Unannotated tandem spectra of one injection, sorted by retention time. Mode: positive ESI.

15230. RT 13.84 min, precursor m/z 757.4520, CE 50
- above 50% of base peak: 2270.8203 2052.6753 757.3546

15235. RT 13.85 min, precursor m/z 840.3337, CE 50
- above 50% of base peak: 110.0710
- 15-50%: 129.1022 120.0805
- 4-15%: 192.2287

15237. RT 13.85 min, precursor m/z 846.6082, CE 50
- above 50% of base peak: 4534.7925 1875.2209 967.9900

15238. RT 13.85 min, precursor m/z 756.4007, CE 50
- above 50% of base peak: 562.2300 110.0712
- 15-50%: 99.6567

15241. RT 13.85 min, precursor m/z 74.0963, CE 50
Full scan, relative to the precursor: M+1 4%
- above 50% of base peak: 74.0964
- 4-15%: 46.0651

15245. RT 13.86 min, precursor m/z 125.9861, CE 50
- above 50% of base peak: 108.0446 84.9598 49.8913
- 15-50%: 82.8684

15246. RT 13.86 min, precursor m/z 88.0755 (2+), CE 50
- above 50% of base peak: 88.0756 70.0649
- 15-50%: 71.0490 43.0178
- 4-15%: 94.1157 46.5639 40.6610

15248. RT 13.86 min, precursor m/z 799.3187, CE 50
- above 50% of base peak: 3402.4939 2684.6157 1004.5471 840.1744

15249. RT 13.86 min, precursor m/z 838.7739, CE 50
- above 50% of base peak: 630.4219 345.5059 341.3026 228.4290 225.9251 210.5908 108.8216

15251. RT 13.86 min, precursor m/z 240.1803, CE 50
- above 50% of base peak: 196.0024 117.2983 78.1405

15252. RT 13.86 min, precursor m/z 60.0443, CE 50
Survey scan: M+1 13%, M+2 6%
- above 50% of base peak: 60.0444
- 15-50%: 43.0178

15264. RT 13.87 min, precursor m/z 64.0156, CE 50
- above 50% of base peak: 56.0642 55.4597 54.7126 54.0672 53.8486 53.6919 51.1017 47.1418 42.3285 42.1025

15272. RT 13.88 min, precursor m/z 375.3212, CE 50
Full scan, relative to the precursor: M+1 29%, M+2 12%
- above 50% of base peak: 252.6310 228.4272 136.9913 118.2483 87.8971 70.7048 65.6267

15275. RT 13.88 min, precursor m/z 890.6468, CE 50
- above 50% of base peak: 866.4969 767.4424 654.3618
- 15-50%: 888.2891 831.4772 791.4243 775.1239 768.4483 553.3057 467.1881

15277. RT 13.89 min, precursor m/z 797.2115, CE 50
- above 50% of base peak: 767.4341 721.4120 654.3651 575.3154 553.3113

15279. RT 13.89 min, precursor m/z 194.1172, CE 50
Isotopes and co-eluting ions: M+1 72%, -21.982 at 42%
- above 50% of base peak: 194.1182 135.0440
- 15-50%: 107.0489 58.0653

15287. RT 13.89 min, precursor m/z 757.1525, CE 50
- above 50% of base peak: 755.5106 737.4065 688.0657 683.9802 412.0456

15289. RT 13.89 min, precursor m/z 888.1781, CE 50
- above 50% of base peak: 437.4035 279.1064 225.8887 169.1946

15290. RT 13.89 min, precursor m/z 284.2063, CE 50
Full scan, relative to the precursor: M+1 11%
- above 50% of base peak: 213.4480 181.0827 160.1115 142.3463 99.7979 77.0841 72.1129

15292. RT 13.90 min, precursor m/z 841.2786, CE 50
- above 50% of base peak: 767.4486 654.3643 553.3086
- 15-50%: 829.4366 772.4376 768.4319 750.4333 749.4293 683.5970 637.3330

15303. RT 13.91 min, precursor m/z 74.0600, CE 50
- above 50% of base peak: 46.0651
- 4-15%: 74.0602

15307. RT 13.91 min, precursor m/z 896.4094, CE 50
- above 50% of base peak: 627.5696

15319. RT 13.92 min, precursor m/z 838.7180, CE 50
- above 50% of base peak: 455.0781 411.0627 339.2099 235.2197 210.1350 110.0711

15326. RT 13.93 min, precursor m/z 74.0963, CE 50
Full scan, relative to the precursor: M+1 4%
- above 50% of base peak: 74.0964
- 4-15%: 46.0651

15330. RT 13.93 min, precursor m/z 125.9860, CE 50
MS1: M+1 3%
- above 50% of base peak: 108.0444 84.9593
- 15-50%: 108.0353 106.8796

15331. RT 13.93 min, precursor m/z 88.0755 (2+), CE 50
- above 50% of base peak: 88.0756 70.0650
- 15-50%: 43.0179
- 4-15%: 72.4634 71.0493 68.8016 48.7087 45.5421

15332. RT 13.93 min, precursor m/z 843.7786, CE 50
- above 50% of base peak: 608.5502

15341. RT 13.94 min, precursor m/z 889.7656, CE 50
- above 50% of base peak: 654.3647

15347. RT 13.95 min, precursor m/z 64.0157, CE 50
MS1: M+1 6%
- above 50% of base peak: 62.4057 57.9651

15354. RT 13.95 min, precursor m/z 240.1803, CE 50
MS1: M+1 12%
- above 50% of base peak: 188.2950 140.6977 106.2400 77.4776 69.8929 69.5341

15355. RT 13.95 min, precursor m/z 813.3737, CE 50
- above 50% of base peak: 110.0716
- 15-50%: 769.8495 376.6887 92.9198 86.0963

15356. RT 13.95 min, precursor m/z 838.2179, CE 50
- above 50% of base peak: 269.8677 208.7591 184.7303 175.3313 139.5523 123.5327 110.0716 88.3192

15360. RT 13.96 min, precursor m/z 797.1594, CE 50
- above 50% of base peak: 767.4417 706.4020 654.3668 553.3171 546.2669
- 15-50%: 439.7668

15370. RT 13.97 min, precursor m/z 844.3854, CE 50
- above 50% of base peak: 524.0322

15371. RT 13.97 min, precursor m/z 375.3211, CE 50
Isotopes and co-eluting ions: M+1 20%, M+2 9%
- above 50% of base peak: 320.1432 281.9972 248.7936 162.0767 69.9792

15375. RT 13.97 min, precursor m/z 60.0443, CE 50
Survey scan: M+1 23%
- above 50% of base peak: 60.0443
- 15-50%: 43.0178

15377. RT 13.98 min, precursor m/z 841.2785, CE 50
- above 50% of base peak: 767.4467 749.4462 654.3571 553.3109
- 15-50%: 820.4869 772.4163 768.4558 546.2569 467.1850 441.1941

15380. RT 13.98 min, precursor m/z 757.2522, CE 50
- above 50% of base peak: 3283.4028 757.4331 757.2527

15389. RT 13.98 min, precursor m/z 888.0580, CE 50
- above 50% of base peak: 437.0995 228.4268 184.2470 110.0711

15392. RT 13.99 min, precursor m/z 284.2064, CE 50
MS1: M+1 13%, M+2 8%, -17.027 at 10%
- above 50% of base peak: 254.4691 172.6185 139.3159 133.0866 114.7143 102.2212 61.6092 58.8583

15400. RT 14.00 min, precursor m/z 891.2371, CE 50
- above 50% of base peak: 795.4042 767.4398 693.3748 654.3576 637.3266 553.3131
- 15-50%: 867.5248 866.5157 792.4155 749.4402

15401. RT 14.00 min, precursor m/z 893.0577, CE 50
- above 50% of base peak: 865.1787 675.0748

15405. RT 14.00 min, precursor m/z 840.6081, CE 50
- above 50% of base peak: 3049.6335 2956.6399 1093.6365 841.2370

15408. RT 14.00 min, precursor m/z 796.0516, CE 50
- above 50% of base peak: 110.0712 86.0963 84.0805
- 15-50%: 182.8613 129.1030

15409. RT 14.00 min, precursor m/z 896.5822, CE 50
- above 50% of base peak: 596.8779 473.7896

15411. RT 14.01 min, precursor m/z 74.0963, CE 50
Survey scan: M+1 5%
- above 50% of base peak: 74.0964
- 4-15%: 46.0651

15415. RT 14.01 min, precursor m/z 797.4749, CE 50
- above 50% of base peak: 767.4471 655.3632 654.3552

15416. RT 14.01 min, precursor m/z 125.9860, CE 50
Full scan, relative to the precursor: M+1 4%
- above 50% of base peak: 108.0442 84.9601 67.3593 66.7107 49.6207

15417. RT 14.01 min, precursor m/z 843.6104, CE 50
- above 50% of base peak: 423.9843

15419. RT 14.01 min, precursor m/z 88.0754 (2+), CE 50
- above 50% of base peak: 88.0756
- 15-50%: 70.0652
- 4-15%: 126.2150 60.1441 46.0297 43.0178 42.8608

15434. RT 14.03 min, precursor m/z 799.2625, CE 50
- above 50% of base peak: 3592.4048 799.5840

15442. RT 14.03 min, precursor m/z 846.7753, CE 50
- above 50% of base peak: 716.1726 692.9532 537.3410 530.7231 445.8161

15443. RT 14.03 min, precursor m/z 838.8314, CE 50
- above 50% of base peak: 279.9437 225.6371 173.8661 110.0720

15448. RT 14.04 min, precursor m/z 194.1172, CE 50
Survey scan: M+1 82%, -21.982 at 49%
- above 50% of base peak: 194.1181 135.0443
- 15-50%: 107.0494 58.0652

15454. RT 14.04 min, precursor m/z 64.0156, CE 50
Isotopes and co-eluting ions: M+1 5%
- above 50% of base peak: 56.3172 54.7695 52.2099 48.5046 40.1863

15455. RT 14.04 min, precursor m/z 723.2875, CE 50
- above 50% of base peak: 110.0719 86.0964
- 15-50%: 433.1440 420.8515 325.0803 176.9328 120.0809 84.0806

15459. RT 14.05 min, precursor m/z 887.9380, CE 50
- above 50% of base peak: 798.2648 575.8964 471.9997 158.0139

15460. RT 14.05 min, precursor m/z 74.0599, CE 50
- above 50% of base peak: 46.0651
- 4-15%: 74.0604

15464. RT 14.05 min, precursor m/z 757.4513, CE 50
- above 50% of base peak: 617.3355

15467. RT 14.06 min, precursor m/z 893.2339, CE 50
- above 50% of base peak: 888.1278 833.9192

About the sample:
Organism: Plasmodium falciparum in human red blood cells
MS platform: Thermo Orbitrap Exploris 240
Strain: PfD7-GFP
Time: 12 h
Health: infected
Dose: 41 µM
Material: red blood cells
Run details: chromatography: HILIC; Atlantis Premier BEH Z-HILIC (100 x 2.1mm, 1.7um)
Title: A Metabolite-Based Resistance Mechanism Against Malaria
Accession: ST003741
